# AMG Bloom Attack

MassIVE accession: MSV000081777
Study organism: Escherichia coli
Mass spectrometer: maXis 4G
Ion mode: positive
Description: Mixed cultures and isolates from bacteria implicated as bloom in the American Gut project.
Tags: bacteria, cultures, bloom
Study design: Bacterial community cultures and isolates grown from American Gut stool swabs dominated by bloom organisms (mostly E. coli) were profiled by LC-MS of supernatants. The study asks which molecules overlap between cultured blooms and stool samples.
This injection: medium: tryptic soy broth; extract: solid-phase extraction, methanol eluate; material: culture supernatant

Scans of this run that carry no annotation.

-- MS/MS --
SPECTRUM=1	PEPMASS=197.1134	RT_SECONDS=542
98.0500(111)
121.0889(17)
124.1022(102)
136.9256(25)
141.1271(25)
152.1003(22)
154.0621(27)
156.1566(20)
162.0458(16)
163.0454(17)
167.0656(13)
169.1231(78)
180.0491(17)
181.1429(16)
197.1136(999)

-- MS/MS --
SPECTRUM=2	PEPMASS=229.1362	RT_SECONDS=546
83.0767(124)
87.0535(109)
107.0375(138)
114.0813(147)
141.0481(105)
145.9428(119)
149.0543(119)
153.0921(124)
164.9528(90)
167.0499(147)
169.0664(166)
175.1376(124)
181.0829(181)
182.0840(100)
184.8735(209)
190.8880(138)
199.1069(152)
211.0898(166)
211.1156(100)
213.0387(147)
229.1387(999)

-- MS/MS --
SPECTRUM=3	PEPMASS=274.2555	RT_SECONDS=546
88.0704(80)
98.0522(132)
107.9499(96)
123.0822(80)
136.0907(50)
146.0468(61)
175.0957(77)
184.0727(74)
217.0878(50)
230.0917(41)
230.1226(52)
235.1100(77)
254.2246(77)
256.2485(168)
259.1292(69)
274.2546(999)

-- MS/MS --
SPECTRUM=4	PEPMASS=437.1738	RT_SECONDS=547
89.0502(54)
100.0710(39)
119.0404(45)
136.0629(143)
146.9833(25)
151.1339(40)
183.1409(33)
203.0866(999)
204.0945(40)
207.0977(113)
208.1021(65)
211.1326(39)
212.9721(29)
213.0857(25)
226.1407(28)
235.0873(37)
261.9088(37)
267.0974(67)
284.0408(31)
286.9634(39)
293.1841(50)
297.2024(43)
414.1312(34)
419.0020(22)

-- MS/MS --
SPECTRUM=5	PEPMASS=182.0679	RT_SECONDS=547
85.0358(39)
109.0385(43)
123.0837(51)
137.0382(47)
138.0549(43)
139.0509(59)
139.0765(53)
140.0603(41)
146.0525(67)
152.0773(53)
153.1274(191)
154.1274(55)
155.1060(79)
156.0541(37)
163.0709(47)
163.1012(43)
164.0623(100)
166.0981(67)
182.0670(999)

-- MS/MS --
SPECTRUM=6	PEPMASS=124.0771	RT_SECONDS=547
82.0601(18)
83.0536(128)
95.0534(36)
107.0834(27)
124.0771(999)

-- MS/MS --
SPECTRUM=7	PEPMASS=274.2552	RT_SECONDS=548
84.0739(53)
88.0552(59)
91.0486(64)
113.0288(59)
129.0913(51)
150.0669(66)
165.0447(70)
170.0807(29)
173.1193(31)
175.0860(62)
188.0559(48)
188.0765(44)
217.1061(48)
227.9970(35)
230.0838(42)
231.1364(51)
233.8335(26)
236.1071(86)
245.0886(33)
254.2351(51)
274.2533(999)

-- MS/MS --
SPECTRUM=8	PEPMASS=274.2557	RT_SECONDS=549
84.0732(77)
90.9655(97)
110.0726(77)
114.0865(97)
120.0722(156)
121.0943(53)
124.0814(143)
148.0858(63)
176.1070(83)
195.0973(70)
203.0802(110)
212.2248(43)
230.1993(37)
231.7346(43)
232.1179(113)
232.1456(60)
255.2313(57)
256.2395(137)
257.1024(83)
257.2482(70)
259.1226(130)
259.1650(73)
274.2534(999)

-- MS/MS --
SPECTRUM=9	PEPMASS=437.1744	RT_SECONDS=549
82.9355(35)
88.0348(46)
115.0315(24)
116.0632(27)
119.0373(69)
133.0663(37)
135.9745(41)
136.0648(125)
136.0895(61)
147.0993(34)
154.1133(41)
170.9516(30)
197.2136(30)
199.0042(38)
203.0873(999)
204.1000(24)
207.0981(108)
209.1244(28)
217.1040(34)
235.0908(96)
249.1588(24)
251.0641(27)
262.0852(45)
265.0657(35)
267.0573(116)
268.9867(25)
296.2340(55)
322.1555(31)
329.1315(25)
334.1223(31)
338.1798(39)
343.8223(44)
375.6727(31)
393.2303(39)

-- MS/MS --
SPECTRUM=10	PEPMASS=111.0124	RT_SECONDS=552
78.9914(66)
83.9898(101)
87.9980(284)
88.9920(85)
97.0026(999)
97.9968(161)
106.0073(779)
107.0054(142)
109.0658(66)

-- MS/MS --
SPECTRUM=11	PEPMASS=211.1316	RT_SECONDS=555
83.0803(21)
86.0904(143)
98.0520(87)
98.0866(21)
114.0582(18)
114.0860(21)
125.0632(24)
126.0597(18)
126.1142(10)
137.8814(15)
138.1169(33)
139.1244(18)
141.0488(14)
153.0534(22)
154.0656(61)
155.1452(10)
166.1128(19)
168.0527(16)
176.8022(11)
176.8844(10)
183.1380(49)
185.1700(12)
211.1328(999)

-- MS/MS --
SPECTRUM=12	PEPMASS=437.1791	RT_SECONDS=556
133.0733(62)
203.0902(999)
204.0843(176)
207.0996(198)
208.1008(59)
221.0416(51)
235.0918(107)
245.1595(136)
267.0650(55)
267.0904(59)
267.1148(73)
321.1166(95)
366.1503(44)

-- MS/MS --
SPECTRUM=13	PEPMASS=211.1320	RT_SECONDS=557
83.0770(12)
86.0910(100)
91.0480(16)
95.0014(13)
98.0496(58)
99.0583(13)
114.0854(27)
115.0845(15)
116.0634(10)
126.0464(8)
127.0683(11)
135.0927(13)
138.1221(13)
150.0499(18)
153.0632(18)
153.0873(9)
154.0617(12)
155.1452(28)
156.1445(19)
157.0664(17)
159.0157(9)
165.0909(10)
165.1180(13)
166.0405(13)
166.1140(9)
167.1121(9)
168.1679(17)
183.1392(42)
185.1618(13)
194.0977(12)
194.1207(16)
211.1326(999)

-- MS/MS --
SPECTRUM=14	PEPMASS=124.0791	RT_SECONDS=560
80.0422(24)
96.0443(18)
106.0627(16)
107.0684(36)
124.0795(999)

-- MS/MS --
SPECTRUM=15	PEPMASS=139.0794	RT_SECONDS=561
110.0515(77)
111.0878(57)
114.0473(88)
121.0699(185)
139.0803(999)

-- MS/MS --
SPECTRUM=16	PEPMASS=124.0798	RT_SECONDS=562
83.0570(8)
84.0392(11)
106.0688(20)
106.9534(5)
121.9625(8)
124.0802(999)

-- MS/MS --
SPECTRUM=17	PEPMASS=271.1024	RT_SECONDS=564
85.0969(113)
130.0780(96)
159.1093(79)
165.1178(131)
166.0741(105)
169.1923(52)
211.1280(109)
214.0882(87)
218.1460(131)
223.2044(100)
241.1143(96)
246.1031(100)
254.2391(105)
269.1187(48)
271.1019(999)

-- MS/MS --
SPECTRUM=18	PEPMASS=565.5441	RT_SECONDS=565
175.1054(23)
190.8964(26)
211.0498(25)
241.9952(10)
281.2835(122)
282.2654(999)
283.2691(163)
284.0399(14)
285.2767(19)
299.2911(361)
300.2965(116)
301.2995(21)
303.9317(15)
308.2880(30)
309.2433(28)
309.3099(350)
309.3569(21)
309.8891(20)
310.0272(15)
310.2957(880)
311.2984(120)
312.3065(51)
316.9674(19)
326.3893(13)
327.1728(21)
327.3213(406)
328.3269(42)
496.9356(17)
535.3249(26)
547.5149(14)
547.5571(13)
548.5410(24)
562.3701(14)
563.3695(20)
563.5249(27)
565.5417(685)

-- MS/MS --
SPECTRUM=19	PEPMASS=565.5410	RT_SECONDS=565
110.0978(22)
156.1679(18)
167.1576(28)
183.0541(22)
218.1404(20)
226.0758(33)
226.9318(18)
281.2798(259)
282.2665(888)
283.2311(19)
283.2725(108)
284.2720(87)
291.1227(28)
295.9376(28)
299.2936(446)
300.2991(71)
300.9334(19)
301.3002(72)
309.3125(183)
310.2227(22)
310.2955(796)
311.2972(187)
314.1020(15)
327.3224(338)
328.3331(102)
329.3431(29)
360.2298(15)
361.1742(16)
500.7947(17)
524.3880(18)
524.8929(15)
525.3990(25)
525.8996(25)
547.5267(47)
557.0858(19)
565.5416(999)

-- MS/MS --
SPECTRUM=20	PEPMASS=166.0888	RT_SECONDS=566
107.0555(99)
120.0712(277)
120.9836(87)
122.0759(103)
123.0820(87)
124.0809(725)
125.0678(201)
136.0913(76)
139.1176(179)
140.1161(91)
147.1116(103)
148.0675(57)
149.0517(99)
149.0992(125)
150.0627(84)
166.0896(999)

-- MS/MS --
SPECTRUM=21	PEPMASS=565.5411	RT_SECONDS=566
81.0601(14)
110.0616(18)
121.0925(17)
207.9975(14)
217.0326(17)
245.1177(18)
281.2824(252)
281.7025(11)
282.0790(11)
282.1768(13)
282.2674(875)
283.2254(13)
283.2703(183)
284.2745(42)
299.2920(427)
299.7064(12)
300.2957(112)
308.1660(12)
309.2010(11)
309.2602(12)
309.3098(254)
310.1148(18)
310.2970(999)
311.3024(272)
312.3065(20)
318.6651(15)
327.2562(32)
327.3241(366)
328.3286(76)
360.2089(12)
423.2292(12)
534.3910(17)
542.8339(12)
544.8446(13)
563.3214(17)
565.5413(799)

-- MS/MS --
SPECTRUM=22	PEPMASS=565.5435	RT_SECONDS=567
185.0849(11)
235.0987(10)
264.2626(18)
280.3142(13)
281.2498(33)
281.2843(236)
282.2668(860)
283.0430(10)
283.2698(194)
283.7975(11)
284.2631(31)
299.2576(39)
299.2924(411)
300.2953(50)
301.3037(17)
308.6961(13)
309.3126(254)
310.2962(999)
311.3004(222)
311.8641(11)
312.3024(83)
313.3129(13)
327.3235(335)
328.3275(113)
329.3252(18)
451.2820(13)
547.5300(10)
548.5829(17)
565.5428(804)

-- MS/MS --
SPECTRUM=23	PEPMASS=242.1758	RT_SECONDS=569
82.0558(38)
84.0762(163)
86.0929(93)
93.0634(40)
110.0913(48)
112.0704(135)
114.0851(46)
116.9271(44)
120.0771(46)
126.0509(42)
129.0995(50)
133.0607(61)
141.0950(113)
152.1356(137)
153.0598(34)
153.1126(48)
153.1319(42)
167.1015(42)
179.9751(95)
181.0852(42)
181.1508(42)
196.1303(40)
197.1558(131)
200.1883(52)
209.0218(55)
213.0884(42)
215.1211(30)
217.1254(28)
218.9656(38)
225.1496(313)
226.1479(71)
242.1767(999)

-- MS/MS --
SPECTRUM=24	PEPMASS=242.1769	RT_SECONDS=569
85.0948(52)
86.0923(86)
106.9464(36)
113.0957(39)
114.0359(32)
120.0768(32)
132.0947(27)
134.0913(56)
138.0930(45)
141.0934(174)
145.0474(21)
152.1372(95)
153.1384(26)
154.0660(50)
156.9821(29)
169.9636(40)
185.0986(36)
197.0591(36)
197.1307(52)
197.1555(47)
198.1550(66)
199.2251(36)
206.0842(19)
215.1287(34)
225.1464(508)
226.1496(56)
227.1623(39)
242.1771(999)

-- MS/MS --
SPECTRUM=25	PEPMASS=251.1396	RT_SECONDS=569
86.0939(124)
110.0656(206)
121.0359(43)
134.0667(41)
150.0494(72)
151.0939(48)
156.0741(39)
164.0111(37)
166.0454(30)
167.0958(61)
175.1373(69)
178.1245(141)
191.0594(48)
195.1052(26)
219.0674(80)
235.1104(28)
251.1391(999)

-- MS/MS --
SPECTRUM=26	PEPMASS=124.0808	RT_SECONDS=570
83.0561(143)
124.0809(999)

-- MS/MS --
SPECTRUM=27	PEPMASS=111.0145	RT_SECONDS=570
78.9219(60)
88.0002(686)
88.9988(60)
97.0039(714)
106.0089(999)

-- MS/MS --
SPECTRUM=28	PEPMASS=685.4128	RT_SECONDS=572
132.0880(18)
310.2989(11)
357.2059(8)
455.2308(11)
534.1382(7)
563.4205(10)
607.3154(9)
659.2937(10)
664.4390(8)
665.3698(12)
665.4249(10)
666.4218(12)
667.5565(11)
675.5582(19)
675.9084(10)
676.0701(7)
677.5222(7)
682.2800(11)
683.2932(13)
683.5015(13)
685.4089(999)

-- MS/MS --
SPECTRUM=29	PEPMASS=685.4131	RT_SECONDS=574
147.9896(25)
251.1219(27)
358.1523(35)
368.3706(20)
372.2383(21)
375.0901(31)
376.9079(24)
439.1942(21)
440.1988(21)
447.2206(27)
496.2243(34)
591.5671(26)
608.3737(19)
628.8343(21)
641.0042(34)
665.4510(38)
673.9517(13)
682.5057(28)
683.4464(26)
685.4130(999)

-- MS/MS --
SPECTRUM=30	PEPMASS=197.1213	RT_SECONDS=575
84.0420(62)
84.0723(48)
98.0506(66)
99.0593(64)
101.0787(96)
105.0650(44)
115.0481(46)
121.0701(48)
121.0974(64)
123.0769(52)
124.0943(52)
137.0649(48)
137.0857(44)
139.1109(44)
150.0673(42)
153.0783(62)
154.0687(140)
155.1132(62)
169.1267(128)
179.0822(46)
195.1034(64)
197.1205(999)
